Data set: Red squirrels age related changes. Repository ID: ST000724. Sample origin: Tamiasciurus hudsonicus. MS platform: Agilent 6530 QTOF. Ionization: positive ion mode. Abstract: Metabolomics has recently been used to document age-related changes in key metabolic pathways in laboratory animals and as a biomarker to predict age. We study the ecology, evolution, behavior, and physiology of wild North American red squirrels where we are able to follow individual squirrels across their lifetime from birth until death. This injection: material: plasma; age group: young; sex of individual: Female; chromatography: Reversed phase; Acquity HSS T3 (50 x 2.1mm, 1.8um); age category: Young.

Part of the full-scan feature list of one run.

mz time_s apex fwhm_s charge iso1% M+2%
191.164 890 6.4e3 7 - - -
115.111 890 3.5e3 7 - - -
570.341 890 2.9e3 7 - - -
193.140 891 4.1e3 4 - - -
214.129 891 7.9e3 4 1 19 -
216.196 892 3.5e3 5 - - -
271.098 892 2.1e3 6 - - -
143.962 892 5.7e3 5 - - -
238.178 892 3.3e3 5 - - -
149.004 894 3.1e3 16 - - -
309.126 896 3.0e3 4 - - -
255.115 896 5.0e3 5 - - -
143.994 897 3.1e3 8 - - -
207.136 899 2.4e3 6 - - -
140.993 902 2.6e3 19 - - -
262.061 902 5.8e3 6 - - -
143.997 904 2.9e3 6 - - -
570.339 904 2.6e3 9 1 31 -
129.982 904 2.2e3 4 - - -
140.986 908 2.3e3 6 - - -
177.055 910 6.0e3 5 1 14 -
223.100 910 3.5e3 6 - - -
139.966 911 3.3e3 58 - - -
107.029 912 3.5e3 651 - - -
149.009 912 3.0e3 4 - - -
200.025 912 2.1e3 16 - - -
143.960 913 6.7e3 43 - - -
347.186 914 5.9e3 5 1 23 -
369.169 914 2.5e3 5 1 23 -
143.993 914 2.9e3 6 - - -
255.139 919 3.3e3 5 - - -
296.214 919 2.8e3 6 1 22 -
362.254 921 4.8e3 6 1 22 -
237.146 925 3.0e3 7 1 19 -
129.982 926 2.5e3 21 - - -
180.136 926 1.2e4 5 1 14 -
142.966 928 5.7e3 425 - - -
255.158 928 3.0e3 7 - - -
289.143 929 2.1e3 3 - - -
143.994 930 3.1e3 13 - - -
